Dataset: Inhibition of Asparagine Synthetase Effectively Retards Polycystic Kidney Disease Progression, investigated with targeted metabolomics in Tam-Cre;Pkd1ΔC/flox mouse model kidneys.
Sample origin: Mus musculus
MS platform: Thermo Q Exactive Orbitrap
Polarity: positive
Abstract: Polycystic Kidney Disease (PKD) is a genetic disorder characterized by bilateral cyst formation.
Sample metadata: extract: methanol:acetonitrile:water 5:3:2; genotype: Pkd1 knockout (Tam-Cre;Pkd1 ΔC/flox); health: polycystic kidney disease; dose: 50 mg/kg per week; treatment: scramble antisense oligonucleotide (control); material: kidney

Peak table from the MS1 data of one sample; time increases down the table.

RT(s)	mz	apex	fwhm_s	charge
237	359.819	4.0e5	5	-
237	154.987	3.3e5	5	-
237	96.961	3.2e5	2	-
237	72.937	3.2e5	6	-
237	160.964	2.7e5	8	-
237	878.650	2.7e5	2	-
237	100.932	2.4e5	4	-
237	337.595	2.2e5	3	-
237	327.918	2.2e5	7	-
237	172.991	2.2e5	3	-
237	99.015	2.0e5	2	-
237	170.488	1.9e5	5	-
237	345.931	1.5e5	3	-
237	69.495	1.3e5	2	-
237	155.003	1.1e5	2	-
237	305.899	1.7e6	6	-
237	87.004	1.4e6	8	-
237	163.990	6.8e5	1	-
237	182.990	4.1e5	4	-
237	169.977	3.8e5	8	-
237	122.964	3.2e5	11	-
237	411.020	2.2e5	2	-
237	182.993	1.8e5	4	-
237	153.998	1.5e5	5	-
237	142.956	1.4e5	3	-
237	202.509	1.4e5	3	-
238	109.524	1.1e6	3	-
238	285.894	8.8e5	6	-
238	125.964	4.6e5	8	-
238	213.946	4.3e5	6	-
238	175.090	1.7e5	4	-
238	133.530	1.6e5	3	-
238	109.516	1.6e5	4	-
238	222.952	1.6e5	1	-
238	521.343	1.4e5	4	-
238	336.803	1.2e5	5	-
238	201.991	5.2e5	8	-
238	98.016	5.1e5	3	-
238	117.028	4.8e5	3	-
238	193.989	2.3e5	6	-
238	81.053	1.6e5	3	-
238	224.465	1.5e5	8	-
238	199.181	1.1e5	9	-
238	119.528	4.2e5	2	-
238	78.500	2.0e5	2	-
238	91.006	1.7e5	7	-
238	173.001	1.2e5	9	-
238	138.480	9.0e5	7	-
239	149.988	9.8e5	2	-
239	113.029	3.2e5	5	-
239	238.462	2.2e5	4	-
239	112.024	1.1e5	2	-
239	158.973	1.1e5	2	-
239	135.970	1.1e5	4	-
239	226.966	1.1e5	3	-
239	115.964	1.4e6	4	-
239	108.015	4.0e5	4	-
239	100.014	3.3e5	4	-
239	305.998	1.8e5	4	-
239	145.954	1.7e5	3	-
239	113.528	1.7e5	5	-
239	115.527	1.6e5	4	-
239	251.929	1.3e5	6	-
239	195.102	1.1e5	13	-
239	105.520	7.9e5	8	-
239	166.991	3.2e5	6	-
239	131.035	2.3e5	1	-
239	72.937	1.8e5	5	-
239	123.040	1.6e5	7	-
239	270.106	1.5e5	3	-
239	145.985	1.5e5	3	-
239	731.387	9.5e4	2	-
239	106.022	8.5e4	2	-
240	354.932	1.4e5	5	-
240	145.990	1.1e5	2	-
240	112.520	6.5e5	3	-
240	182.980	2.3e5	2	-
240	155.987	2.2e5	2	-
240	199.029	2.1e5	18	-
240	283.263	1.0e5	2	-
240	182.496	9.4e4	4	-
240	158.993	2.1e5	5	-
240	249.957	1.4e5	3	-
240	83.038	1.1e5	8	-
240	165.994	1.1e5	4	-
240	235.973	1.0e5	2	-
240	123.964	8.3e4	2	-
240	90.507	1.7e6	3	-
240	247.468	1.8e5	5	-
240	563.555	1.5e5	4	-
240	233.470	1.2e5	5	-
241	131.035	2.5e5	3	-
241	177.004	1.0e5	3	-
241	139.018	8.2e4	9	-
241	158.154	6.4e4	3	-
241	91.028	1.5e5	6	-
241	234.957	1.2e5	7	-
241	348.070	9.7e4	6	-
241	100.112	9.7e4	1	-
241	261.465	7.4e4	2	-
241	182.990	1.5e5	3	-
241	102.509	9.9e4	4	-
241	273.097	9.4e4	5	-
241	287.884	8.5e4	1	-
241	137.483	1.0e5	4	-
241	119.957	9.7e4	3	-
241	101.071	9.5e4	4	-
242	68.993	1.7e6	2	-
242	110.025	1.9e5	3	-
242	118.017	1.2e5	4	-
242	102.128	1.2e5	7	-
242	99.015	1.0e5	2	-
242	102.009	9.7e4	3	-
242	137.964	6.6e4	4	-
242	330.915	8.6e4	4	-
242	118.030	7.1e4	2	-
242	115.968	6.4e4	2	-
242	112.520	5.4e5	4	-
242	100.014	2.7e5	2	-
242	89.003	1.2e5	4	-
242	119.517	1.1e5	6	-
242	115.979	8.9e4	3	-
242	200.991	6.7e4	2	-
243	420.545	1.7e5	5	-
243	199.949	7.8e4	2	-
243	129.066	6.7e4	3	-
243	199.975	1.7e5	4	-
243	168.484	1.3e5	4	-
243	288.892	1.1e5	6	-
243	193.999	7.9e4	4	-
243	441.189	1.5e5	9	-
243	145.990	8.6e4	4	-
243	235.960	8.6e4	3	-
243	420.042	6.8e4	6	-
243	112.528	1.6e6	6	-
243	170.985	8.6e4	7	-
243	119.536	7.1e4	6	-
243	174.957	6.0e4	2	-
244	111.522	1.1e6	7	-
244	158.003	9.7e5	16	-
244	182.980	1.3e5	3	-
244	173.030	6.2e4	6	-
244	97.991	5.8e4	3	-
244	110.519	9.1e5	2	-
244	404.816	1.0e5	9	-
244	89.003	7.7e4	4	-
244	169.086	7.6e4	2	-
244	275.938	6.9e4	2	-
244	99.015	6.8e4	5	-
244	226.954	5.4e4	2	-
244	182.990	1.2e5	6	-
244	123.964	7.4e4	4	-
244	189.980	6.9e4	3	-
244	68.993	1.4e6	3	-
244	125.986	3.4e5	13	-
244	74.096	3.3e5	4	-
244	143.959	2.1e5	5	-
244	145.985	8.0e4	5	-
244	270.106	7.7e4	2	-
244	150.988	7.7e4	4	-
244	184.989	7.4e4	4	-
244	173.959	5.6e4	4	-
245	173.985	6.0e4	2	-
245	89.009	3.4e5	2	-
245	120.026	1.1e5	3	-
245	113.519	1.0e5	1	-
245	93.004	9.6e4	2	-
245	184.001	8.2e4	5	-
245	115.039	7.6e4	4	-
245	306.892	6.7e4	12	-
245	102.034	1.7e6	5	-
245	147.971	3.1e5	12	-
245	227.983	2.2e5	16	-
245	200.990	8.4e4	4	-
245	131.023	8.0e4	4	-
246	110.023	4.0e5	3	-
246	197.992	1.3e5	20	-
246	156.976	1.2e5	12	-
246	169.998	9.9e4	15	-
246	144.982	1.2e6	5	-
246	154.994	9.1e4	4	-
246	109.516	7.4e4	5	-
246	261.491	5.9e4	2	-
247	158.003	8.7e5	10	-
247	99.515	1.1e5	4	-
247	135.970	9.3e4	8	-
247	78.501	7.4e4	2	-
247	106.022	6.8e4	5	-
247	104.031	5.7e4	8	-
247	363.790	5.5e4	5	-
247	119.517	7.2e4	7	-
247	213.076	6.4e4	2	-
247	114.961	5.6e4	9	-
247	104.522	5.4e4	5	-
247	77.999	1.5e6	4	-
247	68.993	1.2e6	3	-
247	81.521	5.8e5	1	-
247	172.996	9.9e4	6	-
247	91.009	9.4e4	8	-
247	155.987	8.0e4	2	-
